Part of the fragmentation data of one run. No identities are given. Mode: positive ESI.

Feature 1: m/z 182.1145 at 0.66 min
121.0505 <999> 122.0553 <113>

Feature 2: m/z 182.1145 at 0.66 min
53.0275 <26> 55.0069 <25> 74.0052 <21> 77.0256 <999> 78.0327 <100> 79.0355 <30> 91.0411 <428> 92.0462 <20> 93.0569 <95> 103.0405 <328> 104.0457 <44> 121.0528 <48>

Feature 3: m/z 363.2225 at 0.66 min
85.0256 <30> 121.0515 <496> 122.0541 <157> 123.0558 <21> 182.1032 <999> 183.1062 <139> 202.0673 <29>

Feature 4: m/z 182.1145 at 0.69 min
55.9218 <41> 77.0257 <38> 121.0514 <999> 122.0545 <175> 123.0539 <21> 133.0002 <66> 156.0289 <81> 157.0576 <32> 164.9943 <32> 165.0811 <22>

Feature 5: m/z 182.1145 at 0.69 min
57.0205 <25> 62.0104 <26> 77.0239 <48> 83.9400 <54> 85.0016 <49> 91.0427 <80> 92.0446 <24> 93.0546 <240> 103.0432 <118> 110.0662 <28> 119.0324 <87> 121.0503 <999> 122.0521 <92> 122.0953 <41> 123.0739 <50> 124.0870 <80> 154.0471 <51> 154.0694 <34>

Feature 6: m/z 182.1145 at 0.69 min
51.9302 <43> 55.0021 <107> 56.0402 <82> 58.0534 <312> 68.0418 <65> 72.9222 <51> 77.0260 <878> 78.0280 <127> 81.0192 <31> 91.0405 <999> 94.0385 <159> 102.0309 <37> 103.0393 <319> 104.0369 <161> 116.0364 <145> 121.0477 <173> 130.0459 <42> 138.8915 <75> 155.0527 <66> 157.0467 <266>

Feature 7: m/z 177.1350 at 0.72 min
55.0423 <71> 70.0530 <59> 80.0360 <160> 82.0535 <93> 82.9664 <65> 84.0675 <999> 85.0716 <117> 86.0760 <61> 92.0341 <119> 97.9512 <52> 108.0662 <452> 109.0716 <144> 110.0593 <108> 117.0413 <119> 119.9790 <87> 120.9765 <60> 124.0597 <66> 124.0947 <81> 132.0622 <50> 133.0584 <49> 134.0795 <147> 135.0188 <90> 135.0297 <72> 135.0876 <87> 136.0344 <135> 136.0809 <79> 137.0386 <77> 137.0510 <99> 138.0499 <53> 148.9439 <68> 149.0922 <76> 159.0758 <92> 160.0383 <101> 160.0998 <124> 162.8827 <90> 163.0488 <79>

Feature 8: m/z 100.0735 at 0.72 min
55.0435 <194> 56.0384 <686> 58.0534 <124> 60.9793 <44> 71.9158 <193> 71.9400 <203> 72.0303 <29> 72.0666 <121> 72.9243 <999> 72.9969 <79> 73.9265 <118> 77.0252 <54> 82.0503 <109> 83.0579 <26> 84.0730 <23> 85.0728 <25>

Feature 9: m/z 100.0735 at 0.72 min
54.0217 <31> 55.0050 <78> 55.0416 <689> 55.9250 <109> 55.9447 <103> 56.0381 <999> 57.0385 <41> 57.0566 <51> 58.0537 <123> 59.9235 <69> 60.0686 <80> 71.9150 <189> 72.0334 <171> 72.9250 <761> 73.0676 <136> 73.9235 <30> 77.0246 <546> 82.0529 <263> 83.0363 <82> 83.0536 <130>

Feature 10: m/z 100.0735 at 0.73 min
50.0048 <280> 51.0133 <720> 55.9218 <999> 56.0376 <472> 56.9213 <183> 58.0542 <150> 59.0276 <56> 72.9251 <349> 73.0201 <139> 74.0092 <33> 76.0136 <108> 77.0288 <158>

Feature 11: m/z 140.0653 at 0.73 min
52.9879 <189> 55.9231 <30> 56.9292 <46> 57.0598 <73> 68.0350 <66> 69.0572 <264> 71.0559 <69> 72.0689 <109> 72.9254 <55> 73.0260 <101> 79.0427 <65> 80.9852 <31> 81.0392 <88> 82.0497 <93> 85.0270 <485> 85.9540 <42> 86.0834 <455> 96.0657 <999> 96.9128 <47> 97.0331 <47> 97.0664 <46> 97.9782 <32> 98.0334 <161> 98.0810 <218> 99.0422 <71> 110.9460 <52> 112.0052 <54> 113.0666 <67> 113.0929 <548> 113.9257 <38> 113.9494 <40> 122.0429 <67> 122.9397 <38> 123.0971 <49> 124.0043 <56> 124.0251 <42>

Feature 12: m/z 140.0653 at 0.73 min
54.0205 <556> 55.0405 <134> 55.9221 <495> 56.0384 <999> 57.0439 <148> 58.0176 <298> 58.0565 <90> 58.9832 <604> 68.0351 <158> 70.0500 <210> 71.0011 <278> 71.0476 <109> 72.9227 <278> 80.0364 <214> 81.0313 <234> 83.9273 <193> 89.0203 <128> 91.0137 <325> 93.0381 <340> 96.0600 <113> 98.0027 <204> 98.0367 <288> 112.0427 <435> 112.0632 <27>

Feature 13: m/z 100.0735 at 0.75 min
55.0405 <97> 56.0352 <224> 57.0191 <220> 57.0387 <107> 58.0156 <51> 58.0512 <66> 60.0303 <118> 60.9755 <212> 69.0163 <148> 71.9128 <265> 72.0278 <74> 72.0649 <265> 72.9217 <999> 73.0669 <23> 73.9415 <36> 77.0255 <86> 79.0231 <82> 82.0521 <206> 85.0488 <64>

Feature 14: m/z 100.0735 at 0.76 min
50.0066 <74> 51.0081 <363> 53.0235 <185> 55.0407 <404> 55.9194 <430> 56.0350 <904> 57.0175 <160> 57.0581 <186> 58.0153 <105> 58.0492 <107> 58.9444 <166> 59.0370 <127> 60.9694 <241> 66.0303 <108> 71.9149 <276> 72.0649 <42> 72.9215 <999> 73.9209 <227> 73.9882 <52> 76.0136 <40> 77.0221 <882> 82.0470 <68> 84.0629 <178> 97.9730 <63>

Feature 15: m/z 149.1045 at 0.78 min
53.0217 <283> 54.0170 <158> 55.0126 <74> 65.0220 <142> 66.0224 <137> 67.0219 <129> 67.0366 <400> 68.0288 <500> 69.0402 <267> 70.0454 <278> 77.0191 <154> 78.0140 <159> 78.0235 <105> 80.0313 <180> 81.0232 <102> 92.0266 <215> 92.0362 <126> 93.0341 <78> 94.0420 <118> 95.0396 <790> 96.0472 <219> 105.0482 <79> 106.0433 <232> 107.0370 <152> 107.0474 <94> 108.0462 <301> 108.0570 <300> 109.0550 <999> 110.0626 <620> 119.0411 <160> 121.0543 <534> 123.0686 <79> 133.0514 <264> 134.0829 <89> 135.0686 <244> 136.0709 <76>

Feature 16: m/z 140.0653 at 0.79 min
52.9836 <109> 55.0380 <486> 55.9150 <305> 56.9231 <279> 56.9459 <104> 69.0495 <129> 70.0462 <125> 77.0954 <84> 80.9809 <104> 81.0353 <691> 82.0268 <84> 83.0542 <188> 86.0727 <459> 90.0223 <282> 96.0450 <646> 96.0575 <999> 97.0499 <40> 98.0261 <311> 99.0047 <180> 107.0464 <42> 113.0652 <58> 114.0111 <85> 114.0911 <34> 116.0245 <228>

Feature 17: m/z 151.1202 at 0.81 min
54.0164 <81> 55.0335 <133> 56.0299 <101> 56.9212 <111> 65.0165 <60> 66.0144 <109> 68.0297 <309> 69.0370 <83> 70.0438 <196> 77.0151 <229> 79.0160 <63> 79.0347 <41> 80.0247 <173> 80.9874 <72> 81.0257 <40> 91.0354 <46> 93.0453 <27> 94.0288 <206> 94.0389 <127> 95.0409 <458> 96.0457 <121> 96.0610 <115> 96.9834 <150> 107.0379 <144> 108.0549 <326> 109.0518 <916> 110.0596 <999> 112.0713 <45> 112.0891 <79> 117.0288 <164> 133.0538 <172> 135.0656 <135> 136.0710 <156> 137.0733 <82>

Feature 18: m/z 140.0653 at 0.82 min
52.9812 <62> 66.9805 <52> 70.9730 <46> 71.0370 <57> 74.0731 <83> 82.0412 <24> 82.9736 <23> 83.9060 <91> 84.0556 <58> 84.9891 <22> 85.0171 <204> 86.0741 <236> 96.0203 <47> 96.0556 <999> 98.0218 <86> 98.0372 <24> 98.0721 <81> 98.9781 <68> 99.0353 <28> 112.9490 <31> 113.0828 <274> 114.9246 <78> 125.0067 <67>

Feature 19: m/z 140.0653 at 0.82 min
53.0197 <259> 54.9825 <480> 55.0302 <366> 55.9162 <323> 56.9220 <426> 58.0460 <164> 63.9998 <335> 67.9176 <119> 72.9165 <117> 82.0231 <446> 91.0065 <999> 96.0445 <144> 97.0510 <691> 98.0233 <480> 100.8709 <281> 118.0177 <359> 128.0222 <293>

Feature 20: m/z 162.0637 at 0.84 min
52.0003 <100> 63.0022 <29> 64.0022 <40> 65.0055 <20> 65.0185 <38> 66.0151 <273> 67.0190 <59> 78.0131 <181> 93.0246 <339> 95.0123 <20> 103.0069 <21> 106.0427 <22> 107.0370 <23> 117.0166 <34> 118.0175 <97> 119.0173 <41> 120.0332 <999> 121.0375 <165> 130.0422 <22> 134.0749 <28> 144.0336 <28> 148.0511 <21>

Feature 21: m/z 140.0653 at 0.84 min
53.9872 <83> 58.0099 <110> 70.0296 <86> 71.0288 <51> 72.0584 <49> 74.0743 <30> 80.9746 <37> 81.0337 <45> 83.9043 <47> 83.9535 <29> 84.9096 <42> 85.0193 <260> 86.0424 <33> 86.0741 <44> 87.0335 <67> 90.0105 <81> 96.0570 <999> 96.9394 <26> 97.0615 <115> 98.0417 <51> 99.0067 <28> 106.0757 <56> 106.0871 <21> 111.9965 <72> 113.0823 <61> 115.0326 <22> 116.0393 <33> 123.9205 <26> 124.0514 <21>

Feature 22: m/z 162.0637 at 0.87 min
77.0285 <95> 94.9990 <292> 95.0643 <249> 103.0176 <381> 108.0284 <206> 108.0734 <140> 120.0459 <587> 122.0485 <356> 122.0891 <139> 133.0622 <71> 134.8832 <79> 134.9881 <266> 136.0234 <247> 136.0625 <68> 140.9665 <92> 144.0398 <999> 146.0447 <522> 149.0621 <136>

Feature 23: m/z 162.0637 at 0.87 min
55.0065 <87> 67.0416 <41> 68.0005 <23> 77.0256 <34> 82.9717 <43> 92.9868 <32> 93.0333 <113> 94.0506 <72> 95.0691 <52> 96.0297 <59> 96.0724 <52> 105.0527 <27> 106.0501 <73> 120.0441 <999> 121.0450 <38> 122.0482 <21> 123.0477 <29> 131.0627 <37> 133.0592 <26> 144.0439 <119> 146.0455 <29> 148.0784 <42>

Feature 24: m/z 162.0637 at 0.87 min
51.0164 <106> 52.0099 <205> 53.0060 <86> 54.0258 <114> 55.0086 <123> 55.0447 <64> 64.0076 <191> 65.0301 <112> 66.0240 <263> 67.0260 <157> 68.0363 <119> 77.0321 <213> 78.0223 <254> 79.0279 <98> 80.0135 <368> 81.0427 <195> 81.0585 <252> 82.0516 <97> 89.0296 <59> 91.0174 <215> 91.0395 <86> 93.0343 <229> 93.0459 <631> 105.0623 <126> 107.0473 <179> 109.0675 <162> 117.0286 <106> 118.0513 <197> 119.0346 <396> 120.0438 <999> 121.0492 <104> 121.0683 <170> 132.0220 <251> 144.0496 <72> 145.0736 <230> 147.0617 <70>

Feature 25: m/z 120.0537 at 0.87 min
51.0140 <172> 65.0271 <48> 66.0262 <180> 77.0271 <135> 78.0332 <141> 81.0187 <187> 82.0334 <43> 91.0398 <375> 93.0306 <236> 93.0590 <999> 94.0520 <202> 94.9406 <204> 95.0486 <249> 103.0441 <604> 104.0438 <202> 105.0621 <95>

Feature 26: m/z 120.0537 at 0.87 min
51.0120 <98> 52.0090 <106> 53.0298 <95> 63.9160 <37> 65.0274 <50> 65.8871 <24> 66.0297 <73> 72.9240 <62> 76.0062 <74> 77.0274 <999> 78.0292 <149> 79.0420 <108> 80.0351 <78> 82.0428 <155> 91.0425 <135> 92.0437 <123> 93.0311 <125> 94.0403 <98> 94.0603 <105> 96.0345 <42> 102.0328 <68> 103.0189 <24> 103.0413 <828> 104.0426 <52> 105.0422 <80> 108.0542 <43>

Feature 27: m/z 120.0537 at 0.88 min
51.0121 <999> 51.0659 <49> 52.0070 <601> 52.0202 <189> 53.0161 <49> 53.0276 <201> 54.0231 <30> 56.0019 <201> 60.9746 <120> 65.0302 <309> 66.0242 <183> 67.0198 <412> 74.9998 <83> 75.0142 <54> 76.0057 <23> 77.0285 <731> 78.0246 <175> 79.0311 <111> 79.0428 <39> 80.0406 <49> 81.0309 <125> 91.0408 <356> 92.0258 <49> 92.0384 <59> 94.0313 <133> 94.0499 <68> 95.0283 <21> 103.0168 <88> 107.0491 <54>

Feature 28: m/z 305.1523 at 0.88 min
136.0625 <252> 206.9491 <406> 224.1221 <716> 259.1294 <124> 263.1082 <153> 263.9416 <999> 266.0226 <109> 278.1268 <232> 285.1077 <271> 288.0390 <626> 290.0626 <439> 291.1165 <100>

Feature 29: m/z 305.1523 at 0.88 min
61.0658 <530> 104.1006 <999> 108.0351 <331> 122.0479 <228> 122.0594 <293> 123.9487 <534> 143.0021 <674> 152.0555 <127> 159.0758 <615> 190.0738 <726> 191.1393 <553> 207.0786 <629> 215.1374 <493> 229.1283 <561> 235.1646 <508> 241.1100 <611> 253.1155 <385> 257.9917 <403> 276.1105 <541> 289.0424 <251> 290.0840 <558> 290.1190 <558> 303.1496 <898>

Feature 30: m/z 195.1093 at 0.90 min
55.9675 <48> 56.0360 <55> 57.0592 <56> 58.0524 <91> 68.0341 <36> 69.0578 <71> 70.0522 <999> 71.0568 <47> 72.0678 <180> 84.0309 <374> 85.0269 <215> 96.0683 <62> 97.0461 <67> 98.0455 <266> 100.0609 <241> 101.0617 <39> 110.0752 <31> 112.0238 <82> 112.0941 <82> 113.0240 <28> 113.0563 <68> 113.0945 <200> 124.0623 <45> 124.0970 <102> 127.0681 <46> 137.0945 <31> 140.0882 <47> 141.0854 <197> 141.1208 <91> 142.0910 <50> 152.0886 <47> 153.0811 <29> 154.0638 <51> 169.1180 <457> 170.1189 <34> 179.1054 <41>

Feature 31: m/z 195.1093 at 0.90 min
55.0422 <111> 56.0443 <81> 57.0076 <63> 58.0521 <82> 67.0422 <46> 68.0354 <64> 69.0576 <69> 70.0524 <999> 71.0532 <76> 72.0700 <191> 73.9899 <63> 77.0272 <48> 78.0230 <25> 81.9458 <53> 83.0576 <26> 84.0660 <32> 86.0815 <108> 95.0556 <34> 96.9843 <26> 97.0251 <38> 97.0489 <37> 98.0452 <134> 103.0143 <31> 103.9901 <25> 105.0421 <24> 106.0479 <38> 108.0536 <30> 113.0904 <26> 121.0578 <39> 122.0418 <35> 122.0724 <26> 137.0508 <39> 153.0483 <28> 154.0509 <27> 165.0603 <35> 167.0708 <24>

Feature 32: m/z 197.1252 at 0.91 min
55.0044 <74> 55.0409 <142> 56.0142 <38> 56.0357 <73> 57.0577 <29> 60.9735 <38> 68.0358 <77> 69.0558 <118> 70.0519 <999> 70.9833 <33> 71.0472 <34> 72.0679 <81> 78.0218 <27> 80.0321 <43> 81.0283 <26> 83.0355 <34> 84.0328 <52> 85.0318 <66> 92.0431 <34> 93.0414 <70> 96.0645 <33> 99.0043 <35> 99.0350 <62> 100.0631 <41> 100.9894 <52> 110.0690 <29> 113.0974 <27> 115.0437 <45> 117.0265 <49> 117.0399 <71> 130.0464 <60> 135.0774 <38> 140.0495 <29> 154.0556 <53> 169.0539 <53> 177.0145 <29>

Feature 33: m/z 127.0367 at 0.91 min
53.0274 <999> 54.0238 <33> 54.0324 <34> 55.0057 <125> 55.9261 <46> 56.9276 <82> 57.0580 <204> 58.0513 <61> 67.0072 <45> 68.0339 <49> 70.0490 <209> 70.9978 <120> 77.0247 <207> 81.0193 <37> 85.9921 <57> 97.0147 <34> 99.0548 <76> 100.9437 <33> 102.0162 <53> 103.0397 <304> 109.0119 <476> 110.0158 <60> 125.0080 <36>

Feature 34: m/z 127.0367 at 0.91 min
51.0114 <479> 52.0174 <26> 53.0275 <566> 55.0058 <482> 56.0372 <51> 57.0203 <170> 58.9828 <61> 58.9980 <165> 59.9177 <46> 63.0108 <50> 68.9842 <70> 71.0004 <39> 75.0092 <33> 76.0009 <27> 77.0261 <999> 83.0011 <50> 84.0670 <27> 90.0306 <66> 91.0271 <93> 102.0339 <120>

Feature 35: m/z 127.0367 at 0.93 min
51.0132 <187> 54.0295 <63> 55.0064 <70> 59.9212 <30> 63.0093 <104> 66.0233 <29> 75.0082 <46> 76.0204 <125> 77.0260 <999> 102.0288 <77> 103.0375 <39>

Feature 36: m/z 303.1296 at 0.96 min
91.0282 <24> 115.0394 <20> 120.0368 <20> 123.0700 <22> 148.0614 <30> 167.1014 <23> 176.0535 <20> 178.0682 <64> 182.0431 <22> 195.0776 <731> 196.0806 <151> 197.0564 <35> 197.0796 <20> 207.0762 <89> 208.0766 <34> 224.0773 <31> 225.0899 <28> 232.0826 <28> 267.0948 <116> 268.0964 <21> 285.1098 <999> 286.1129 <217> 287.1175 <27> 288.1031 <24>

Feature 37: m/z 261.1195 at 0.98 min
57.0115 <95> 70.0560 <999> 71.0604 <63> 87.0328 <48> 98.0486 <61> 107.0409 <270> 122.0627 <98> 136.0662 <600> 137.0723 <98> 148.0310 <39> 154.0613 <219> 155.0699 <159> 189.0991 <39> 198.0439 <106> 200.0567 <98> 202.0295 <33> 203.0235 <63> 205.0607 <28> 205.1232 <62> 216.0530 <59> 218.1326 <69> 228.0538 <53> 233.1188 <181> 234.1229 <189> 235.1317 <81> 236.1349 <98> 246.0722 <79>

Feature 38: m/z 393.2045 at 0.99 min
55.0106 <127> 109.0178 <77> 125.0482 <239> 133.0550 <96> 137.0844 <83> 140.0042 <96> 144.0028 <158> 199.0017 <97> 204.0159 <83> 212.1178 <72> 223.0733 <167> 233.1254 <102> 236.0758 <293> 240.0721 <141> 243.1441 <40> 258.1091 <148> 282.1212 <45> 291.1662 <130> 304.1082 <84> 320.1350 <127> 343.8753 <80> 347.0030 <162> 393.2002 <999>

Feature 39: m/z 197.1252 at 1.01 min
55.0463 <71> 70.0552 <999> 71.0395 <83> 71.0562 <160> 72.0700 <380> 72.9744 <33> 73.0721 <31> 81.0339 <96> 82.0530 <41> 91.0396 <38> 98.0492 <147> 99.0546 <32> 100.0638 <113> 110.0471 <61> 110.0812 <24> 111.0447 <53> 115.0654 <51> 124.1014 <436> 134.0704 <59> 137.0002 <37> 137.0596 <59> 137.0972 <43> 141.1275 <242> 150.9916 <26> 152.0220 <57> 152.0988 <49> 154.0591 <322> 155.0623 <34> 169.1208 <230> 171.1244 <68> 180.0184 <44> 180.0939 <111>

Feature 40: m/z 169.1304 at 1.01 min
55.0083 <92> 57.0585 <109> 67.0406 <26> 69.0510 <38> 70.0547 <999> 71.0274 <23> 71.0583 <112> 72.0684 <141> 77.0253 <44> 89.9514 <94> 98.0353 <51> 100.9181 <21> 105.0551 <26> 108.0162 <47> 115.0391 <78> 116.0473 <46> 118.0503 <24> 124.0674 <40> 124.0996 <275> 125.1020 <52> 126.0618 <37> 126.1134 <51> 139.0719 <21> 141.1274 <121> 142.1224 <20>

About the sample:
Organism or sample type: Antarctic bacteria
MS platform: Agilent QTOF
Study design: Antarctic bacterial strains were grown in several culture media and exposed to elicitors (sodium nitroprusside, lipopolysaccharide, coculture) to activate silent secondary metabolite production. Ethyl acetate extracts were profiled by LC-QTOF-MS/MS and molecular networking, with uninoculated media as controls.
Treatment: sodium nitroprusside (SNP)
Medium: GYA
Dataset: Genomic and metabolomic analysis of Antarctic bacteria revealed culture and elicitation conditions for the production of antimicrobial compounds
